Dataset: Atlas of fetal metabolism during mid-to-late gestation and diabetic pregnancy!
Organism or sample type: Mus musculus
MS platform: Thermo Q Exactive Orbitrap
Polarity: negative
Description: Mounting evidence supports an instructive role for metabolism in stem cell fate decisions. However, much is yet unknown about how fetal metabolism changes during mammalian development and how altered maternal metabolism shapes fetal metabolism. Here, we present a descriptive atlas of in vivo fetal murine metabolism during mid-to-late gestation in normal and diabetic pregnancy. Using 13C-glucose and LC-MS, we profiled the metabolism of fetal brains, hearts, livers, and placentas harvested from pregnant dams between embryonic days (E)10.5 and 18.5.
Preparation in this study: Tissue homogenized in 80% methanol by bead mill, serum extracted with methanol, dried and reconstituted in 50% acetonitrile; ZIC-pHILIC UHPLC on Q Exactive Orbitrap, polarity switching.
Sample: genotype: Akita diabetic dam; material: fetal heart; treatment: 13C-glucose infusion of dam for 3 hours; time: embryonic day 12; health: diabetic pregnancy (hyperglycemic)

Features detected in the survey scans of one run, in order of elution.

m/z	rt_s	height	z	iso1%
205.1583	97	5.3e6	1	13
385.1769	97	3.6e6	1	23
185.1531	97	2.9e6	1	12
239.0584	97	1.9e6	-	-
324.2527	97	1.7e6	1	23
271.2267	97	1.1e6	-	-
269.1386	97	9.6e5	-	-
255.2581	97	8.7e5	-	-
255.3393	97	8.7e5	-	-
340.2476	97	8.6e5	-	-
70.0659	97	6.9e5	-	-
197.1531	97	6.6e5	-	-
255.2011	97	5.3e5	-	-
339.2268	97	5.0e5	-	-
227.2235	97	4.9e5	-	-
225.1847	97	4.8e5	-	-
227.2903	97	4.8e5	-	-
283.2272	97	4.6e5	-	-
145.0490	97	4.4e5	-	-
373.2578	97	3.9e5	-	-
431.3358	97	3.9e5	-	-
311.2214	97	3.8e5	-	-
241.1798	97	3.5e5	-	-
295.2261	97	3.4e5	-	-
373.2942	97	3.3e5	-	-
323.2686	97	3.2e5	-	-
403.1874	97	3.1e5	-	-
211.1689	97	3.1e5	-	-
233.1535	97	2.7e5	-	-
285.2418	97	2.6e5	-	-
241.0554	97	2.6e5	-	-
290.2115	97	2.6e5	-	-
243.1954	97	2.4e5	-	-
279.1621	97	2.4e5	-	-
325.1667	97	2.2e5	-	-
395.2731	97	2.1e5	-	-
254.2478	100	1.5e7	1	21
296.2581	100	5.5e6	1	17
171.1374	100	4.7e6	1	12
292.2270	100	4.5e6	1	21
